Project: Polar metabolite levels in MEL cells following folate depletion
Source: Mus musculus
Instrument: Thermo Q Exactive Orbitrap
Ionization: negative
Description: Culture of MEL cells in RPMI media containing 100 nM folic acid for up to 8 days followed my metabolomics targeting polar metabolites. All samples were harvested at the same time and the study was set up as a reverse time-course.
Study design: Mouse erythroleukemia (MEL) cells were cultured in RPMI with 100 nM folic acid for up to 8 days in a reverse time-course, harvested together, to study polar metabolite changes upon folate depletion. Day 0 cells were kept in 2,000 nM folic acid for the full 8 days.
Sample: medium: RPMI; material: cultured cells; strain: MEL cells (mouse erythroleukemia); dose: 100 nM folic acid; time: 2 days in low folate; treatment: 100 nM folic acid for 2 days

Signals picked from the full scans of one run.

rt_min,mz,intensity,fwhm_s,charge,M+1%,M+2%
8.16,101.025,5.5e5,12,1,7,-
8.16,116.960,2.8e5,25,-,-,-
8.16,127.999,1.7e5,41,-,-,-
8.16,164.057,4.3e4,19,-,-,-
8.16,194.906,3.5e4,9,-,-,-
8.16,340.204,3.5e4,9,-,-,-
8.16,242.104,3.4e4,9,-,-,-
8.19,103.999,2.5e5,14,-,-,-
8.19,171.078,1.2e5,16,-,-,-
8.19,113.025,6.1e4,42,-,-,-
8.19,242.115,4.5e4,9,-,-,-
8.19,134.961,4.0e4,9,-,-,-
8.19,321.014,3.7e4,14,-,-,-
8.19,293.014,3.1e4,12,-,-,-
8.19,238.128,2.6e4,9,-,-,-
8.23,95.980,4.0e5,83,-,-,-
8.23,96.978,2.7e5,21,-,-,-
8.23,164.039,2.2e5,14,-,-,-
8.23,121.030,1.8e5,37,-,-,-
8.23,173.082,1.0e5,16,-,-,-
8.23,232.925,9.7e4,51,-,-,-
8.23,173.958,5.6e4,46,-,-,-
8.23,258.922,5.1e4,51,-,-,-
8.23,309.035,4.2e4,12,-,-,-
8.23,192.040,3.7e4,35,-,-,-
8.23,132.031,3.1e4,9,-,-,-
8.23,237.077,2.8e4,12,-,-,-
8.27,165.020,5.0e5,80,1,10,-
8.27,90.972,3.4e5,80,-,-,-
8.27,325.042,1.3e5,23,-,-,-
8.27,243.063,1.3e5,16,-,-,-
8.27,74.994,1.3e5,67,-,-,-
8.27,128.983,1.2e5,12,-,-,-
8.27,170.994,1.0e5,28,-,-,-
8.27,143.035,6.8e4,16,-,-,-
8.27,160.026,6.5e4,37,-,-,-
8.27,170.053,5.2e4,12,-,-,-
8.27,369.009,4.9e4,25,-,-,-
8.27,124.041,4.9e4,37,-,-,-
8.27,112.004,4.3e4,19,-,-,-
